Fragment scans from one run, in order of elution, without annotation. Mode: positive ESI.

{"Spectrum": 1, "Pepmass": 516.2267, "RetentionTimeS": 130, "ms2": {"70.0138": 15, "72.0302": 1, "102.0135": 2, "110.0295": 1, "127.0479": 6, "128.0332": 1, "130.0105": 1, "133.0243": 1, "141.0675": 4, "148.0276": 3, "155.0488": 27, "156.0499": 3, "159.0421": 1, "169.0647": 2, "173.0611": 1, "183.0847": 1, "186.0961": 8, "187.0425": 2, "187.0804": 10, "202.0567": 6, "205.0570": 9, "206.0595": 1, "211.0829": 2, "215.0786": 1, "215.1161": 1, "229.0970": 2, "256.1073": 2, "259.0843": 1, "275.1151": 1, "284.1076": 3, "285.1012": 8, "286.1100": 1, "302.1194": 100, "303.1203": 17, "304.1246": 3, "384.1764": 1}}

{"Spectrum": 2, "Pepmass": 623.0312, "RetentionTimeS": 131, "ms2": {"289.9263": 6, "331.9397": 8, "351.9471": 6, "393.9629": 15, "413.9696": 9, "415.9639": 10, "455.9781": 15, "457.9780": 4, "475.9863": 15, "477.9839": 29, "478.9816": 4, "540.0037": 79, "541.0052": 9, "558.0147": 28, "623.0321": 100}}

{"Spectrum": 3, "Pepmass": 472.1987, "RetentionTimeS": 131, "ms2": {"70.0149": 3, "83.9969": 10, "86.0495": 5, "102.0117": 19, "112.9906": 2, "129.0641": 5, "130.0133": 6, "133.0235": 18, "141.0665": 17, "147.0434": 6, "148.0259": 3, "155.0832": 2, "156.0407": 2, "169.0668": 26, "175.0896": 2, "181.0303": 3, "182.0132": 2, "183.0835": 3, "189.0578": 4, "197.1017": 4, "199.0799": 3, "201.0966": 3, "211.0829": 100, "212.0848": 12, "217.0577": 3, "227.0431": 11, "227.0807": 3, "229.0945": 5, "230.0560": 3, "244.0708": 6, "245.0566": 4, "262.0834": 4, "296.1452": 3, "312.1427": 5, "325.1349": 3, "360.1276": 4}}

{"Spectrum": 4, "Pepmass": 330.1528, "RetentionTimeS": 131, "ms2": {"70.0149": 6, "72.0302": 7, "83.9972": 11, "84.0335": 2, "86.0497": 16, "97.9777": 2, "102.0120": 3, "104.9910": 27, "106.0063": 3, "110.0264": 2, "116.0309": 18, "117.0339": 3, "120.0275": 3, "127.0478": 15, "128.0696": 7, "129.0269": 7, "130.0136": 3, "141.0676": 13, "142.0499": 10, "149.0255": 100, "150.0270": 6, "152.0384": 2, "156.0439": 3, "157.0995": 2, "167.0496": 3, "169.0663": 7, "170.0512": 3, "186.0956": 14, "187.0806": 30, "188.0848": 3, "197.1022": 23, "201.0609": 3, "211.0810": 2, "217.0977": 3, "247.0831": 3, "291.0801": 2}}

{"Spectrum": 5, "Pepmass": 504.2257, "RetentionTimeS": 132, "ms2": {"83.9976": 21, "86.0496": 10, "102.0119": 17, "129.0287": 24, "130.0125": 6, "132.0649": 21, "133.0242": 100, "134.0270": 6, "143.0471": 5, "147.0424": 9, "154.0162": 6, "171.0459": 12, "181.0322": 11, "182.0160": 16, "187.0791": 22, "195.0499": 5, "197.1016": 31, "198.0608": 13, "199.0457": 18, "213.0638": 7, "216.0734": 16, "217.0582": 15, "226.0590": 12, "227.0439": 18, "241.0602": 13, "243.1125": 59, "244.0716": 72, "244.1158": 7, "245.0574": 14, "261.1249": 5, "264.0787": 6, "310.0858": 9, "328.1007": 14, "354.1565": 6, "356.0970": 12, "373.1257": 11}}

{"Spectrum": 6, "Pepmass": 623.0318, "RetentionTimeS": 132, "ms2": {"331.9406": 6, "351.9472": 5, "353.9434": 4, "393.9599": 13, "413.9675": 6, "415.9624": 9, "455.9825": 12, "475.9879": 16, "477.9836": 25, "540.0034": 74, "541.0089": 8, "558.0148": 23, "623.0325": 100}}

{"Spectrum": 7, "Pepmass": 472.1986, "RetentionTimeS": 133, "ms2": {"83.9969": 8, "84.9956": 3, "86.0476": 4, "87.0089": 4, "102.0120": 25, "112.9934": 4, "113.0664": 3, "115.9940": 5, "129.0640": 4, "130.0130": 6, "133.0247": 35, "134.0271": 3, "141.0668": 21, "147.0409": 6, "148.0260": 5, "169.0667": 33, "170.0702": 3, "181.0304": 4, "182.0163": 3, "189.0591": 3, "197.0646": 3, "197.1035": 4, "199.0453": 3, "209.0317": 3, "211.0830": 100, "212.0858": 12, "213.0650": 3, "227.0439": 14, "227.0836": 3, "228.0457": 3, "229.0968": 4, "244.0745": 6, "245.0567": 4, "312.1377": 3, "340.1373": 5, "360.1245": 3}}

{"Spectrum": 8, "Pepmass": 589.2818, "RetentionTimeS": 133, "ms2": {"70.0141": 3, "105.0242": 4, "129.0651": 3, "148.0272": 3, "155.0849": 4, "173.0977": 4, "183.0843": 4, "187.0797": 100, "188.0834": 10, "189.0619": 3, "197.1040": 3, "202.0564": 12, "203.0393": 6, "244.1103": 3, "257.1008": 4, "258.0881": 4, "259.0755": 5, "268.0734": 6, "269.0601": 7, "275.1173": 3, "276.1011": 3, "285.1017": 24, "286.0856": 34, "286.1581": 7, "287.0837": 6, "299.1092": 3, "303.1133": 13, "304.0988": 18, "356.1816": 5, "357.1632": 5, "358.1547": 3, "375.1784": 10, "384.1793": 6, "385.1627": 16, "403.1728": 8, "589.2808": 6}}

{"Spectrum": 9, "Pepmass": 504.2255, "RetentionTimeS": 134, "ms2": {"83.9974": 21, "86.0499": 9, "102.0124": 20, "129.0282": 28, "130.0125": 9, "132.0651": 30, "133.0240": 100, "134.0266": 6, "147.0410": 8, "171.0459": 13, "181.0310": 11, "182.0157": 21, "187.0799": 53, "188.0831": 6, "195.0495": 5, "197.1017": 35, "198.0606": 13, "199.0450": 29, "213.0632": 6, "216.0729": 18, "217.0584": 22, "225.0987": 5, "226.0595": 10, "227.0433": 23, "241.0601": 14, "243.1129": 59, "244.0720": 87, "244.1156": 9, "245.0598": 18, "258.0887": 6, "261.1260": 9, "310.0895": 8, "328.1002": 15, "356.0970": 12, "371.1799": 6, "373.1256": 18}}

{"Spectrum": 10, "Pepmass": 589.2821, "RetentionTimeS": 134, "ms2": {"70.0136": 4, "105.0226": 5, "129.0652": 6, "187.0796": 100, "188.0819": 7, "200.0270": 4, "201.0966": 3, "202.0565": 16, "203.0429": 10, "217.0554": 5, "257.0996": 4, "258.0912": 4, "259.0774": 6, "268.0743": 9, "269.0599": 6, "275.1179": 4, "276.0994": 4, "285.1029": 26, "286.0864": 46, "286.1593": 7, "287.0881": 7, "299.1068": 4, "303.1142": 16, "304.0987": 23, "305.1039": 4, "339.1555": 5, "346.1396": 3, "357.1640": 10, "358.1606": 4, "375.1759": 11, "384.1772": 7, "385.1630": 16, "386.1664": 4, "402.1900": 3, "403.1733": 8, "589.2794": 6}}

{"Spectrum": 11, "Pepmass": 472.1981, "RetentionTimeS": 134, "ms2": {"83.9969": 12, "86.0489": 5, "102.0124": 25, "110.0301": 4, "112.9948": 5, "113.0657": 6, "129.0647": 4, "130.0117": 8, "133.0241": 21, "141.0668": 26, "147.0429": 4, "148.0262": 4, "155.0478": 2, "155.0822": 2, "169.0670": 28, "173.0246": 3, "182.0145": 2, "183.0860": 4, "183.1216": 3, "185.0646": 3, "197.0693": 4, "197.1016": 3, "199.0794": 5, "201.0971": 3, "211.0829": 100, "212.0853": 12, "213.0609": 3, "227.0439": 9, "229.0923": 2, "244.0711": 5, "245.0561": 4, "262.0844": 4, "270.1647": 2, "340.1339": 5, "342.1216": 2, "360.1289": 3}}

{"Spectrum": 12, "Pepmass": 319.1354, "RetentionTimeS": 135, "ms2": {"70.0141": 2, "72.0306": 20, "83.9966": 14, "84.0355": 4, "84.9838": 2, "86.0495": 4, "98.0513": 3, "102.0120": 11, "107.0067": 2, "110.0307": 4, "116.0300": 2, "120.0426": 2, "129.0641": 3, "130.0137": 14, "130.0678": 2, "131.0156": 2, "142.0509": 4, "144.0665": 100, "145.0703": 7, "146.0271": 2, "146.0696": 2, "148.0258": 15, "150.0282": 2, "156.0430": 4, "158.0594": 2, "167.0531": 2, "169.0413": 2, "170.0292": 2, "172.0684": 2, "173.0669": 2, "173.0983": 5, "179.0261": 2, "183.0205": 2, "188.0434": 3, "255.1162": 4, "282.0393": 2}}

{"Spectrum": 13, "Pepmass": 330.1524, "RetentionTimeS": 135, "ms2": {"70.0145": 12, "72.0314": 8, "83.9974": 17, "86.0500": 21, "104.9909": 23, "106.0076": 7, "110.0295": 9, "116.0301": 42, "125.0330": 2, "127.0476": 10, "128.0325": 3, "128.0700": 6, "129.0284": 14, "129.0648": 8, "130.0497": 3, "132.0645": 3, "138.0189": 2, "141.0668": 14, "142.0507": 19, "149.0255": 100, "150.0298": 10, "152.0750": 4, "155.0483": 6, "156.0436": 4, "169.0665": 7, "170.0516": 4, "185.0637": 3, "186.0962": 6, "187.0801": 66, "188.0837": 6, "197.1016": 27, "198.1049": 3, "199.0405": 2, "217.0981": 6, "218.0973": 2, "247.0810": 4}}

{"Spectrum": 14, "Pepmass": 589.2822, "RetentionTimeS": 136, "ms2": {"70.0138": 5, "105.0240": 4, "129.0641": 3, "173.0979": 4, "187.0796": 100, "188.0830": 8, "189.0596": 4, "197.1018": 3, "199.0464": 4, "200.0307": 4, "202.0561": 12, "203.0406": 9, "217.0575": 4, "257.0966": 3, "258.0891": 5, "259.0765": 6, "260.0709": 3, "268.0745": 8, "269.0581": 8, "276.1004": 6, "285.1027": 20, "286.0857": 42, "286.1585": 5, "287.0872": 7, "303.1130": 11, "304.0989": 19, "346.1374": 4, "357.1647": 9, "358.1587": 3, "363.1680": 4, "375.1779": 10, "384.1797": 6, "385.1605": 15, "403.1770": 9, "474.2057": 3, "589.2783": 7}}

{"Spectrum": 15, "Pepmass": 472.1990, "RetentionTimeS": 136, "ms2": {"83.9970": 9, "86.0505": 3, "87.0091": 4, "102.0114": 27, "110.0295": 4, "112.9932": 3, "113.0652": 4, "129.0640": 4, "130.0116": 6, "133.0238": 24, "141.0681": 19, "147.0412": 5, "148.0271": 3, "155.0848": 3, "169.0665": 23, "170.0662": 2, "171.0473": 2, "181.0310": 4, "183.0819": 3, "197.0622": 3, "199.0465": 4, "199.0833": 4, "201.0968": 4, "211.0825": 100, "212.0866": 11, "213.0639": 4, "226.0560": 3, "227.0440": 8, "227.0811": 4, "229.0948": 2, "244.0738": 5, "245.0569": 4, "262.0840": 3, "312.1406": 4, "340.1351": 3, "360.1305": 6}}

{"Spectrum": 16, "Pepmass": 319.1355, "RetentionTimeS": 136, "ms2": {"70.0139": 2, "72.0298": 24, "83.9970": 13, "84.0328": 6, "86.0500": 5, "87.9938": 1, "102.0110": 10, "110.0291": 5, "127.0826": 1, "129.0651": 5, "130.0125": 16, "130.0486": 2, "136.0427": 1, "142.0499": 5, "143.0506": 2, "144.0673": 100, "145.0700": 9, "148.0259": 16, "149.0273": 2, "150.0248": 2, "156.0418": 3, "157.0605": 1, "159.0598": 2, "172.0639": 1, "173.0999": 5, "174.0471": 2, "175.0908": 1, "183.0839": 1, "188.0417": 2, "195.0580": 2, "195.0889": 2, "199.0412": 1, "206.0261": 1, "210.9905": 2, "255.1160": 3, "256.1122": 1}}

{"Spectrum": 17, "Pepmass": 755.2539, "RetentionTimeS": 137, "ms2": {"139.0513": 10, "167.0518": 29, "187.0777": 12, "199.0821": 13, "227.0791": 46, "229.0950": 11, "237.0639": 14, "265.0592": 11, "296.0721": 11, "296.1075": 39, "302.1181": 29, "326.1561": 14, "344.1690": 82, "345.1680": 13, "365.1344": 47, "366.1366": 11, "393.1313": 29, "394.1319": 10, "412.0685": 11, "413.1952": 100, "414.1979": 25, "484.2363": 30, "494.1790": 22, "511.1838": 14, "522.1799": 37, "523.1849": 11, "528.2242": 11, "540.1926": 11, "620.1594": 20, "621.2529": 19, "638.1717": 11, "639.2650": 37, "640.2701": 11, "657.2742": 48, "658.2742": 16, "755.2538": 54}}

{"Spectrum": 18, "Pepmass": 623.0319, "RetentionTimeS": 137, "ms2": {"289.9276": 4, "331.9403": 8, "351.9483": 6, "353.9470": 4, "393.9602": 14, "413.9675": 10, "415.9640": 10, "455.9799": 13, "457.9771": 4, "475.9872": 17, "477.9842": 30, "540.0033": 75, "541.0038": 8, "558.0150": 27, "623.0322": 100}}

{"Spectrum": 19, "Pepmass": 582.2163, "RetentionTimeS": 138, "ms2": {"70.0141": 4, "141.0305": 5, "167.0507": 86, "168.0535": 8, "195.0495": 84, "196.0528": 9, "199.0812": 14, "210.0986": 22, "227.0797": 22, "228.0831": 3, "229.0948": 8, "238.0975": 9, "239.0212": 3, "247.1078": 5, "268.1122": 3, "296.1082": 12, "308.1194": 3, "324.1055": 35, "325.1081": 6, "326.1580": 4, "339.1536": 10, "344.1697": 41, "345.1731": 7, "367.1512": 19, "368.1534": 4, "385.1623": 4, "413.1961": 5, "423.1811": 7, "438.2283": 3, "441.1904": 20, "442.1944": 4, "465.1346": 3, "466.2257": 6, "484.2357": 100, "485.2397": 25, "486.2397": 5}}

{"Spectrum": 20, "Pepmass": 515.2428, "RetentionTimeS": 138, "ms2": {"70.0139": 11, "72.0306": 2, "127.0486": 9, "130.0126": 2, "141.0670": 6, "148.0255": 4, "155.0488": 24, "156.0510": 3, "169.0667": 6, "173.0609": 1, "186.0956": 24, "187.0430": 1, "187.0818": 4, "202.0566": 2, "205.0567": 11, "211.0829": 2, "214.0939": 2, "256.1100": 1, "284.1056": 3, "285.1030": 3, "286.0873": 1, "302.1193": 100, "303.1220": 15, "304.1252": 2, "385.2092": 3}}

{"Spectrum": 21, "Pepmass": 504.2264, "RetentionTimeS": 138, "ms2": {"70.0144": 5, "83.9971": 11, "86.0498": 7, "102.0122": 8, "126.0173": 4, "129.0285": 17, "130.0127": 6, "132.0649": 16, "133.0240": 73, "143.0462": 4, "147.0424": 6, "154.0169": 6, "171.0462": 14, "181.0319": 5, "182.0164": 12, "187.0798": 100, "188.0833": 9, "189.0586": 7, "197.1017": 21, "198.0607": 10, "199.0452": 25, "201.0970": 4, "216.0736": 13, "217.0575": 19, "226.0595": 6, "227.0434": 9, "241.0606": 7, "243.1127": 42, "244.0718": 56, "244.1164": 6, "245.0704": 8, "261.1253": 6, "298.1239": 6, "328.1013": 9, "356.0965": 8, "373.1260": 8}}

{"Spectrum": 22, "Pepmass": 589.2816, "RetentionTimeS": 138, "ms2": {"70.0143": 4, "105.0238": 5, "187.0799": 100, "188.0830": 11, "189.0595": 4, "200.0284": 5, "202.0555": 3, "203.0406": 8, "217.0565": 4, "257.0933": 3, "258.0880": 5, "259.0749": 3, "260.0674": 4, "268.0739": 6, "269.0580": 6, "276.1029": 4, "285.1031": 7, "286.0865": 46, "286.1605": 6, "287.0878": 7, "299.1071": 3, "303.1143": 5, "304.0988": 23, "305.1017": 4, "339.1542": 3, "346.1386": 9, "357.1656": 11, "358.1527": 3, "363.1673": 7, "375.1757": 13, "385.1634": 19, "386.1649": 3, "403.1749": 9, "446.2079": 3, "474.2049": 6, "589.2763": 9}}

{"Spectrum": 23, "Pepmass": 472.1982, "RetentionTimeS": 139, "ms2": {"70.0135": 4, "83.9976": 8, "86.0498": 6, "102.0117": 26, "112.9938": 8, "113.0655": 5, "129.0649": 5, "130.0123": 7, "133.0245": 22, "141.0680": 20, "147.0409": 7, "148.0251": 4, "156.0443": 4, "169.0673": 26, "183.0842": 5, "183.1212": 5, "185.0662": 4, "197.0671": 4, "197.1040": 5, "199.0457": 4, "199.0800": 5, "201.0952": 4, "211.0831": 100, "212.0852": 11, "213.0614": 8, "227.0419": 6, "227.0781": 7, "229.0983": 4, "244.0727": 5, "245.0560": 9, "245.0931": 3, "296.1436": 5, "340.1366": 6, "359.1443": 3, "360.1297": 9, "401.2247": 4}}

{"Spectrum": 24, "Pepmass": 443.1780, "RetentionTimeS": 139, "ms2": {"72.0308": 40, "83.9964": 17, "84.0332": 27, "86.0493": 21, "102.0115": 36, "129.0647": 97, "130.0123": 21, "147.0424": 16, "181.0692": 25, "183.0844": 25, "185.1356": 11, "195.0858": 16, "196.0804": 22, "197.1016": 13, "198.0978": 34, "199.0814": 79, "211.0822": 10, "215.0788": 15, "217.0600": 27, "226.0965": 64, "229.0958": 47, "230.0556": 11, "230.0911": 66, "231.1002": 12, "232.0959": 13, "245.0562": 28, "247.1072": 12, "282.1294": 11, "300.1379": 20, "310.1237": 66, "311.1939": 41, "328.1381": 100, "331.1486": 35, "346.1500": 22, "359.1426": 30, "422.2334": 19}}

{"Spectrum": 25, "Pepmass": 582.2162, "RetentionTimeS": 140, "ms2": {"70.0143": 5, "141.0306": 7, "167.0506": 100, "168.0539": 9, "195.0495": 90, "196.0525": 9, "199.0814": 16, "210.0986": 23, "211.1011": 3, "221.0684": 2, "227.0796": 24, "228.0833": 3, "229.0953": 11, "238.0967": 11, "239.0211": 4, "247.1074": 5, "296.1078": 11, "308.1192": 4, "324.1050": 36, "325.1086": 6, "326.1577": 5, "339.1534": 10, "344.1694": 39, "345.1717": 7, "367.1509": 18, "368.1540": 4, "385.1617": 5, "413.1948": 5, "423.1804": 6, "438.2279": 4, "441.1910": 22, "442.1946": 5, "466.2240": 5, "484.2355": 91, "485.2393": 24, "486.2414": 4}}

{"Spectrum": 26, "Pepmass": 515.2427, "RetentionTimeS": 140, "ms2": {"70.0142": 10, "72.0302": 2, "102.0122": 1, "116.0307": 2, "127.0485": 9, "130.0117": 1, "141.0669": 7, "148.0267": 4, "155.0484": 24, "156.0505": 2, "169.0667": 7, "173.0636": 1, "186.0953": 24, "187.0427": 2, "187.0819": 3, "202.0558": 1, "203.0415": 1, "205.0563": 11, "211.0825": 4, "214.0939": 3, "284.1064": 3, "285.1058": 3, "286.0870": 2, "287.1181": 1, "288.1869": 1, "302.1192": 100, "303.1218": 16, "304.1015": 1, "304.1234": 2, "385.2096": 4, "411.1788": 1}}

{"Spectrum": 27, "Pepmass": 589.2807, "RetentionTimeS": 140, "ms2": {"105.0235": 6, "110.0298": 7, "155.0588": 4, "181.0678": 4, "187.0797": 100, "188.0826": 10, "191.0538": 6, "203.0402": 9, "217.0578": 3, "227.0802": 4, "257.0922": 4, "258.0894": 5, "260.0689": 4, "266.1051": 5, "268.0738": 6, "269.0583": 7, "276.1009": 6, "285.1015": 6, "286.0862": 50, "286.1604": 6, "287.0863": 8, "303.1141": 4, "304.0981": 23, "318.1413": 4, "346.1394": 22, "347.1436": 4, "357.1657": 9, "363.1670": 15, "375.1777": 10, "381.1783": 3, "385.1616": 17, "403.1744": 8, "446.2075": 8, "474.2034": 15, "475.2055": 5, "589.2745": 14}}

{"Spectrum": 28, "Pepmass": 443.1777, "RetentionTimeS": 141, "ms2": {"72.0303": 45, "83.9974": 12, "84.0330": 27, "86.0493": 25, "102.0123": 23, "129.0654": 92, "130.0126": 25, "147.0415": 12, "153.0695": 12, "175.0879": 11, "181.0659": 18, "183.0835": 24, "195.0860": 22, "196.0821": 23, "197.1004": 17, "198.0978": 36, "199.0804": 80, "213.0629": 15, "217.0574": 30, "226.0958": 60, "229.0962": 45, "230.0916": 94, "231.0916": 12, "232.0957": 12, "245.0556": 20, "292.1119": 15, "300.1396": 29, "310.1250": 67, "311.1918": 38, "328.1371": 100, "329.1398": 15, "331.1477": 32, "346.1494": 13, "359.1435": 33, "422.2308": 15, "427.2091": 14}}

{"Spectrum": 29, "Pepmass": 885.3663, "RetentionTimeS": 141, "ms2": {"129.0654": 5, "187.0782": 8, "244.0718": 8, "245.0591": 5, "274.0755": 5, "302.1196": 45, "303.1213": 9, "311.1928": 8, "331.1447": 10, "344.1706": 6, "359.1452": 5, "373.1241": 5, "429.1284": 5, "444.2377": 15, "445.2340": 6, "484.2368": 28, "485.2370": 5, "504.2281": 12, "515.2419": 8, "526.2382": 5, "555.2743": 8, "573.2865": 13, "582.2151": 10, "583.2151": 5, "654.3473": 5, "671.2736": 5, "688.3111": 8, "752.3169": 4, "769.3713": 8, "786.3923": 6, "787.3890": 88, "788.3937": 37, "789.3903": 12, "853.3342": 5, "882.3661": 5, "885.3669": 100}}

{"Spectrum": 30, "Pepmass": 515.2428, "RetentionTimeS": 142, "ms2": {"70.0138": 12, "86.0502": 2, "102.0116": 2, "116.0309": 3, "127.0488": 8, "130.0126": 3, "141.0672": 5, "148.0272": 5, "155.0485": 25, "156.0512": 2, "169.0660": 5, "173.0629": 2, "175.0883": 2, "186.0956": 15, "187.0799": 8, "203.0407": 2, "205.0558": 11, "211.0824": 5, "214.0937": 2, "215.1144": 1, "230.1158": 2, "256.1092": 2, "284.1072": 4, "285.1055": 2, "286.0858": 6, "287.1177": 1, "288.1862": 4, "292.1494": 2, "302.1190": 100, "303.1223": 14, "304.0980": 2, "304.1202": 2, "320.1461": 1, "357.1650": 2, "385.1619": 2, "385.2093": 4}}

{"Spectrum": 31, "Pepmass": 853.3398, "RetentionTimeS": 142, "ms2": {"147.0420": 4, "169.1030": 7, "197.1017": 8, "213.0607": 3, "214.1304": 3, "258.0882": 4, "276.0999": 4, "282.0905": 4, "302.1197": 3, "312.1405": 5, "381.1672": 16, "382.1706": 3, "413.1539": 3, "444.2001": 2, "452.2443": 4, "479.1485": 2, "480.2421": 14, "481.2468": 3, "510.2146": 5, "559.2335": 4, "608.1977": 3, "609.2886": 6, "610.2895": 3, "656.2889": 24, "657.2930": 9, "707.2668": 10, "708.2724": 3, "737.3490": 3, "754.2684": 20, "755.2712": 7, "755.3601": 58, "756.3635": 19, "757.3660": 6, "773.3719": 2, "835.3234": 2, "853.3399": 100}}

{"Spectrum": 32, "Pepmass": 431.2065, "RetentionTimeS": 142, "ms2": {"72.0302": 30, "86.0503": 7, "98.0147": 9, "102.0122": 6, "116.0302": 74, "117.0326": 6, "125.0319": 9, "126.0165": 32, "129.0642": 7, "130.0121": 11, "133.0258": 7, "143.0465": 16, "144.0305": 11, "153.0320": 6, "154.0177": 7, "158.0853": 9, "171.0459": 64, "172.0314": 6, "172.0494": 6, "173.0967": 13, "182.0178": 6, "185.0620": 6, "189.0589": 59, "197.1028": 22, "199.0454": 100, "200.0486": 6, "201.0965": 6, "215.1152": 27, "217.0579": 84, "218.0626": 6, "237.1020": 7, "253.1001": 6, "270.1273": 24, "271.1075": 6, "271.1281": 6, "298.1242": 34}}

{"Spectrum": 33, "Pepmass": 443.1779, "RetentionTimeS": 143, "ms2": {"72.0304": 13, "83.9972": 15, "84.0336": 18, "86.0499": 13, "102.0118": 42, "129.0644": 86, "130.0121": 44, "139.0517": 9, "142.0512": 9, "147.0421": 30, "169.1030": 12, "175.0903": 14, "181.0678": 15, "183.0857": 29, "195.0867": 20, "197.1020": 14, "198.0983": 10, "199.0811": 92, "211.0832": 11, "213.0619": 11, "217.0581": 11, "226.0956": 15, "227.0829": 12, "229.0963": 50, "230.0905": 48, "241.0608": 10, "245.0558": 10, "258.0915": 11, "292.1141": 13, "300.1385": 25, "310.1250": 64, "311.1305": 11, "328.1372": 100, "329.1382": 13, "346.1494": 22, "427.2100": 10}}

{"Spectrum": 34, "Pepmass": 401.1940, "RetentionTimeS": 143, "ms2": {"70.0138": 4, "72.0301": 23, "73.0338": 2, "73.9740": 1, "83.9971": 1, "84.0333": 1, "86.0491": 1, "110.0294": 2, "113.0299": 2, "114.0151": 2, "115.9943": 2, "116.0304": 44, "117.0347": 3, "128.0336": 1, "129.0643": 4, "141.0304": 2, "142.0150": 7, "143.0833": 1, "158.0612": 1, "159.0444": 100, "160.0470": 6, "187.0434": 53, "188.0466": 4, "215.1148": 8, "216.1147": 2, "240.1142": 2, "241.0981": 6, "258.1252": 3, "286.1238": 3}}

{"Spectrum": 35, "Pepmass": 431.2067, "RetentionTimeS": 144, "ms2": {"70.0137": 6, "72.0300": 31, "86.0485": 5, "98.0161": 9, "102.0130": 4, "116.0309": 84, "117.0349": 5, "125.0323": 10, "126.0170": 40, "129.0638": 5, "130.0130": 13, "143.0469": 25, "144.0306": 10, "154.0165": 6, "158.0868": 7, "171.0462": 68, "172.0512": 6, "173.0253": 4, "173.0978": 9, "182.0168": 11, "189.0594": 72, "190.0618": 5, "197.1020": 25, "199.0453": 100, "200.0483": 13, "201.0964": 7, "215.1148": 28, "217.0579": 90, "218.0611": 10, "225.1002": 4, "253.1021": 8, "270.1270": 28, "271.1137": 5, "298.1242": 35, "299.1286": 5, "316.1385": 5}}

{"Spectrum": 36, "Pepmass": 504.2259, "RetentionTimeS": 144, "ms2": {"70.0135": 6, "83.9970": 14, "86.0501": 12, "102.0116": 18, "129.0288": 18, "130.0125": 8, "132.0655": 30, "133.0244": 100, "134.0279": 5, "147.0424": 10, "148.0264": 5, "171.0462": 13, "181.0320": 12, "182.0160": 17, "187.0797": 66, "188.0826": 6, "189.0591": 9, "197.1009": 30, "198.0608": 10, "199.0448": 30, "201.0975": 22, "213.0614": 8, "216.0734": 16, "217.0580": 31, "226.0605": 6, "227.0431": 18, "241.0618": 11, "243.1128": 55, "244.0720": 60, "244.1138": 9, "245.0581": 19, "261.1260": 6, "310.0883": 6, "328.1020": 10, "356.0974": 9, "373.1237": 16}}

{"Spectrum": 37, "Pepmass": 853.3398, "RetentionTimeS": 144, "ms2": {"147.0422": 4, "169.1026": 4, "197.1026": 8, "213.0620": 3, "214.1315": 3, "258.0892": 4, "276.1020": 7, "282.0913": 5, "284.1086": 3, "302.1199": 5, "312.1426": 5, "342.1531": 4, "353.1721": 3, "381.1663": 13, "413.1581": 3, "452.2447": 6, "479.1484": 3, "480.2392": 15, "481.2428": 3, "510.2160": 6, "559.2341": 3, "608.1911": 4, "609.2866": 8, "610.2914": 3, "656.2926": 26, "657.2899": 8, "707.2692": 8, "708.2717": 4, "754.2693": 19, "755.2753": 6, "755.3608": 51, "756.3647": 23, "757.3693": 6, "773.3716": 3, "835.3348": 3, "853.3415": 100}}

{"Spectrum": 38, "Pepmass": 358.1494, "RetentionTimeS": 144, "ms2": {"70.0143": 4, "73.9738": 6, "83.9967": 36, "84.0331": 3, "85.0006": 3, "86.0497": 66, "87.0534": 4, "87.9932": 15, "102.0121": 5, "104.9906": 4, "112.9931": 3, "113.0665": 3, "115.9944": 9, "116.0304": 12, "120.0416": 5, "129.0287": 9, "129.0653": 4, "130.0118": 3, "134.0085": 39, "141.0300": 9, "141.0664": 9, "152.0734": 6, "159.0252": 3, "163.0442": 5, "167.0508": 6, "169.0667": 7, "171.0468": 11, "183.0835": 5, "195.0484": 4, "197.1019": 100, "198.1052": 9, "211.0829": 6, "213.0630": 3, "219.0548": 3, "225.0998": 4, "247.1083": 4}}

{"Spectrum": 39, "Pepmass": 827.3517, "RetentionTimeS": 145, "ms2": {"133.0238": 8, "134.0090": 7, "167.0013": 16, "186.0438": 6, "197.0179": 15, "204.0617": 8, "214.0462": 7, "256.0616": 8, "274.0741": 100, "275.0779": 17, "286.1222": 26, "292.0868": 29, "298.1241": 8, "302.1188": 19, "316.1376": 12, "340.1375": 9, "342.1542": 20, "358.1479": 10, "366.1328": 8, "401.1962": 18, "417.1896": 7, "431.2073": 14, "459.1815": 8, "467.1695": 12, "468.1826": 8, "469.1845": 9, "472.1996": 17, "473.2080": 10, "498.2511": 6, "516.2635": 12, "540.2230": 10, "540.7169": 7, "569.2949": 8, "706.3655": 38, "707.3755": 12, "825.3194": 10}}

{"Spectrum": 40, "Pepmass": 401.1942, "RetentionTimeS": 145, "ms2": {"70.0142": 3, "72.0302": 21, "113.0300": 2, "114.0144": 1, "115.9947": 1, "116.0306": 46, "117.0340": 3, "129.0653": 1, "141.0303": 2, "142.0149": 7, "143.0834": 1, "159.0444": 100, "160.0479": 6, "187.0435": 55, "188.0467": 5, "213.0989": 1, "215.1146": 9, "216.1178": 1, "241.0979": 6, "258.1251": 3, "286.1239": 3}}

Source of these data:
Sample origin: Photobacterium galatheae
Mass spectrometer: impact HD
Preparation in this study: Culture extracts by C18 SPE, resuspended in 80% methanol with amitriptyline standard; UltiMate 3000 UPLC, Kinetex C18 column (50x2.1 mm), Maxis Q-TOF, ESI positive, 5-100% acetonitrile gradient.
Sample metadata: medium: DSMZ medium 535; setting: growth temperature 30 C; strain: DSM 100496; extract: water
Project: Untargeted LC-MS/MS bacterial exometabolome
